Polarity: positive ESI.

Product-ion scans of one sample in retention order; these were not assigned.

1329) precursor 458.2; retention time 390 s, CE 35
163.4 ... 66 / 412.1 ... 100

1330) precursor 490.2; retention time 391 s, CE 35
148.2 ... 100 / 309.3 ... 2 / 310.0 ... 3 / 327.6 ... 6

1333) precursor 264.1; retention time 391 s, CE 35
200.1 ... 3 / 228.1 ... 21 / 246.1 ... 100

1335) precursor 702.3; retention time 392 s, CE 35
490.5 ... 100 / 658.7 ... 73

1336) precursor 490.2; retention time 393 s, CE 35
148.1 ... 100 / 309.8 ... 7 / 324.9 ... 3 / 327.6 ... 5

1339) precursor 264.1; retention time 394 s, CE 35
200.2 ... 4 / 228.1 ... 22 / 246.0 ... 100

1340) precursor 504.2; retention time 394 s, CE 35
144.2 ... 5 / 162.2 ... 100

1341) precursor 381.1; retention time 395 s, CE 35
201.0 ... 11 / 219.1 ... 12 / 312.0 ... 28 / 313.0 ... 100

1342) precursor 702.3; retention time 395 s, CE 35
266.5 ... 32 / 309.3 ... 48 / 490.0 ... 100 / 522.1 ... 72 / 540.1 ... 59

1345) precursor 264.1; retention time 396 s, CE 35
200.1 ... 2 / 228.1 ... 24 / 246.0 ... 100

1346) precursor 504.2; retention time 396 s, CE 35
144.3 ... 4 / 162.1 ... 100

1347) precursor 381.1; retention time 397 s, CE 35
201.1 ... 10 / 219.0 ... 12 / 312.0 ... 27 / 312.9 ... 100

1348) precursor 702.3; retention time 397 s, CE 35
309.9 ... 16 / 329.0 ... 26 / 370.8 ... 14 / 375.5 ... 10 / 415.2 ... 19 / 539.9 ... 30 / 658.3 ... 13 / 685.3 ... 100

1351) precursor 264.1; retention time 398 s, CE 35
134.1 ... 2 / 200.1 ... 4 / 228.1 ... 21 / 246.0 ... 100

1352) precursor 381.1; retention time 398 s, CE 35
201.1 ... 10 / 219.1 ... 9 / 290.4 ... 3 / 312.0 ... 33 / 313.0 ... 100

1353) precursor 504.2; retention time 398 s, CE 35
144.1 ... 7 / 162.1 ... 100 / 311.0 ... 2 / 341.0 ... 2 / 485.6 ... 3

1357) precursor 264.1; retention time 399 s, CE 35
134.2 ... 2 / 200.1 ... 4 / 228.1 ... 25 / 245.4 ... 13 / 246.0 ... 100

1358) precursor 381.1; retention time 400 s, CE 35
201.0 ... 12 / 219.1 ... 13 / 312.1 ... 43 / 313.1 ... 100

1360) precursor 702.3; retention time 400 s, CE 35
353.5 ... 32 / 355.4 ... 20 / 429.3 ... 24 / 431.4 ... 42 / 443.8 ... 15 / 480.2 ... 26 / 522.0 ... 17 / 539.9 ... 39 / 561.4 ... 12 / 645.1 ... 24 / 684.8 ... 100

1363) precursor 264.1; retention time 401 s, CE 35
200.1 ... 6 / 216.1 ... 2 / 218.1 ... 3 / 228.1 ... 27 / 246.0 ... 100

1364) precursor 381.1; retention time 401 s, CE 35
201.1 ... 7 / 219.1 ... 7 / 311.9 ... 45 / 313.0 ... 100

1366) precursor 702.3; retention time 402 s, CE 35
281.4 ... 10 / 297.1 ... 17 / 415.0 ... 42 / 445.4 ... 22 / 504.1 ... 100 / 539.9 ... 34 / 612.0 ... 29 / 683.7 ... 79 / 685.5 ... 39

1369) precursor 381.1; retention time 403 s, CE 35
201.1 ... 5 / 219.1 ... 4 / 312.0 ... 31 / 313.0 ... 100

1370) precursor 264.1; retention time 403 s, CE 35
174.1 ... 2 / 198.0 ... 5 / 200.2 ... 9 / 216.0 ... 3 / 218.0 ... 4 / 228.0 ... 34 / 229.0 ... 3 / 246.0 ... 100

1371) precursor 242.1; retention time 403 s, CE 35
110.2 ... 10 / 152.2 ... 11 / 156.2 ... 9 / 180.1 ... 27 / 189.0 ... 16 / 198.2 ... 54 / 206.3 ... 5 / 207.0 ... 13 / 224.0 ... 100 / 224.9 ... 40

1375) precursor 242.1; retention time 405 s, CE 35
110.2 ... 17 / 138.0 ... 2 / 152.2 ... 16 / 156.2 ... 14 / 180.2 ... 27 / 188.9 ... 12 / 198.1 ... 75 / 206.3 ... 3 / 207.0 ... 11 / 224.0 ... 100 / 224.9 ... 41

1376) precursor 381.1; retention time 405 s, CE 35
201.1 ... 5 / 219.1 ... 6 / 311.9 ... 35 / 312.9 ... 100

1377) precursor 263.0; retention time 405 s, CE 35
134.2 ... 7 / 147.3 ... 3 / 148.3 ... 5 / 185.2 ... 11 / 199.1 ... 4 / 203.1 ... 9 / 217.1 ... 8 / 227.0 ... 17 / 228.1 ... 15 / 244.5 ... 7 / 245.2 ... 100 / 246.1 ... 2

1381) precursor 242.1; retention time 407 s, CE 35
110.2 ... 17 / 138.1 ... 2 / 152.2 ... 15 / 156.2 ... 14 / 180.2 ... 33 / 189.0 ... 12 / 198.2 ... 80 / 206.4 ... 5 / 207.1 ... 10 / 224.1 ... 100 / 225.0 ... 38

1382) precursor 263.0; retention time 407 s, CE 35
84.3 ... 3 / 129.3 ... 6 / 130.3 ... 12 / 133.3 ... 2 / 134.2 ... 5 / 147.2 ... 14 / 148.2 ... 9 / 185.2 ... 7 / 199.1 ... 6 / 203.1 ... 4 / 209.1 ... 3 / 217.2 ... 24 / 226.1 ... 3 / 227.1 ... 26 / 228.0 ... 16 / 245.0 ... 100 / 246.0 ... 5

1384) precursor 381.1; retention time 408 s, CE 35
201.1 ... 3 / 219.1 ... 5 / 312.0 ... 30 / 313.0 ... 100

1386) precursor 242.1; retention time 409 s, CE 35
110.1 ... 12 / 152.1 ... 13 / 156.2 ... 14 / 180.2 ... 28 / 189.1 ... 14 / 198.2 ... 64 / 206.2 ... 4 / 206.8 ... 14 / 224.1 ... 100 / 225.0 ... 39

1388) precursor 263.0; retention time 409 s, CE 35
84.2 ... 7 / 88.1 ... 2 / 102.2 ... 3 / 129.2 ... 6 / 130.2 ... 13 / 134.1 ... 8 / 147.1 ... 20 / 148.0 ... 8 / 172.0 ... 4 / 185.1 ... 6 / 199.2 ... 6 / 203.3 ... 3 / 209.3 ... 4 / 217.0 ... 32 / 227.1 ... 34 / 228.1 ... 17 / 244.2 ... 3 / 245.1 ... 100 / 246.1 ... 7

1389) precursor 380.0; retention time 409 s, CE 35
311.9 ... 100

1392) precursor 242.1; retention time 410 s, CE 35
110.2 ... 10 / 152.2 ... 13 / 156.2 ... 9 / 180.1 ... 19 / 189.0 ... 11 / 198.2 ... 49 / 206.4 ... 8 / 207.1 ... 8 / 224.0 ... 100 / 225.0 ... 36

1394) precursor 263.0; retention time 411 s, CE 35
84.2 ... 3 / 129.3 ... 3 / 130.2 ... 12 / 134.2 ... 4 / 147.2 ... 10 / 148.1 ... 9 / 199.2 ... 5 / 209.0 ... 3 / 217.2 ... 36 / 227.1 ... 23 / 228.2 ... 19 / 245.1 ... 100 / 246.1 ... 3

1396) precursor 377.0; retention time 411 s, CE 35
307.9 ... 30 / 309.0 ... 100

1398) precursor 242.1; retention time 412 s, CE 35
110.2 ... 7 / 152.2 ... 9 / 156.2 ... 9 / 177.2 ... 2 / 180.1 ... 17 / 189.0 ... 16 / 198.2 ... 31 / 206.8 ... 12 / 224.0 ... 100 / 225.0 ... 35

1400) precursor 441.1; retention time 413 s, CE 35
237.3 ... 2 / 262.0 ... 2 / 271.1 ... 6 / 294.1 ... 3 / 294.8 ... 4 / 311.4 ... 4 / 312.1 ... 45 / 320.0 ... 7 / 333.0 ... 7 / 339.7 ... 3 / 343.9 ... 47 / 351.2 ... 4 / 366.8 ... 6 / 380.7 ... 7 / 395.2 ... 3 / 404.7 ... 11 / 408.9 ... 4 / 411.0 ... 5 / 422.2 ... 6 / 423.0 ... 35 / 423.7 ... 100

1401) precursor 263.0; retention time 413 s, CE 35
88.2 ... 2 / 102.1 ... 2 / 129.4 ... 5 / 130.2 ... 8 / 134.1 ... 5 / 147.2 ... 8 / 148.2 ... 7 / 185.0 ... 5 / 199.1 ... 5 / 203.1 ... 3 / 217.2 ... 33 / 227.0 ... 25 / 228.2 ... 20 / 245.0 ... 100 / 246.0 ... 3

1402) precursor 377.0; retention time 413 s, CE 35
308.0 ... 32 / 309.0 ... 100

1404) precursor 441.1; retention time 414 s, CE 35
253.1 ... 5 / 255.2 ... 4 / 267.1 ... 4 / 307.2 ... 3 / 312.2 ... 40 / 321.0 ... 3 / 338.6 ... 4 / 343.9 ... 25 / 351.2 ... 4 / 365.4 ... 11 / 381.3 ... 2 / 382.4 ... 5 / 391.4 ... 2 / 405.3 ... 3 / 409.1 ... 5 / 422.2 ... 2 / 423.5 ... 100 / 424.3 ... 2

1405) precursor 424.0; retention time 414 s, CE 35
182.0 ... 37 / 190.3 ... 4 / 217.1 ... 3 / 247.5 ... 3 / 249.9 ... 4 / 252.1 ... 7 / 262.1 ... 6 / 266.3 ... 3 / 290.8 ... 6 / 306.3 ... 3 / 343.9 ... 100 / 365.3 ... 5 / 375.1 ... 9 / 377.5 ... 5 / 380.3 ... 3 / 392.1 ... 13 / 406.4 ... 12

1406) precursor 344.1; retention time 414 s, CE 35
118.2 ... 29 / 132.1 ... 9 / 182.0 ... 100 / 311.0 ... 15 / 326.1 ... 3

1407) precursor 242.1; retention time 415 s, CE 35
76.3 ... 2 / 88.1 ... 3 / 102.1 ... 4 / 110.0 ... 17 / 152.2 ... 13 / 156.1 ... 11 / 177.0 ... 4 / 180.2 ... 28 / 189.1 ... 16 / 198.1 ... 73 / 206.3 ... 3 / 207.0 ... 10 / 219.7 ... 3 / 224.0 ... 100 / 224.9 ... 38

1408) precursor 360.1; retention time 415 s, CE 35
119.2 ... 12 / 130.0 ... 7 / 133.3 ... 12 / 134.0 ... 14 / 142.6 ... 11 / 152.1 ... 11 / 198.4 ... 52 / 199.3 ... 38 / 203.9 ... 17 / 226.3 ... 100 / 231.2 ... 19 / 243.3 ... 21 / 244.0 ... 12 / 245.1 ... 17 / 246.3 ... 22 / 262.4 ... 38 / 270.1 ... 25 / 290.1 ... 8 / 294.2 ... 33 / 304.2 ... 25 / 312.7 ... 51 / 314.4 ... 33 / 324.9 ... 17 / 341.5 ... 88 / 342.3 ... 30 / 343.5 ... 30 / 344.3 ... 25 / 350.9 ... 44

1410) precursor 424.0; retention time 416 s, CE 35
182.2 ... 100 / 213.2 ... 57 / 252.1 ... 81 / 343.9 ... 25 / 362.2 ... 44 / 396.0 ... 25 / 405.6 ... 77 / 415.9 ... 53

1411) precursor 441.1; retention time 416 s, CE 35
181.0 ... 11 / 204.9 ... 6 / 287.9 ... 20 / 308.4 ... 16 / 325.0 ... 7 / 344.0 ... 45 / 349.2 ... 11 / 381.0 ... 9 / 408.3 ... 7 / 423.1 ... 100 / 424.0 ... 67 / 424.9 ... 15

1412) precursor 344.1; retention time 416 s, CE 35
118.0 ... 30 / 132.1 ... 9 / 182.1 ... 100 / 311.1 ... 15 / 326.0 ... 3

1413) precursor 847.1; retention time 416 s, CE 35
338.2 ... 87 / 355.1 ... 67 / 356.0 ... 7 / 427.7 ... 28 / 449.3 ... 52 / 456.6 ... 26 / 485.0 ... 29 / 561.5 ... 53 / 650.8 ... 65 / 656.7 ... 21 / 681.0 ... 38 / 716.4 ... 100 / 772.3 ... 6 / 773.1 ... 20 / 829.1 ... 21

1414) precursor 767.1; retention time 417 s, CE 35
263.1 ... 21 / 278.1 ... 7 / 321.1 ... 21 / 342.2 ... 8 / 343.2 ... 100 / 344.2 ... 45 / 408.2 ... 15 / 429.1 ... 51 / 484.3 ... 21 / 590.2 ... 49 / 608.9 ... 11 / 748.5 ... 34
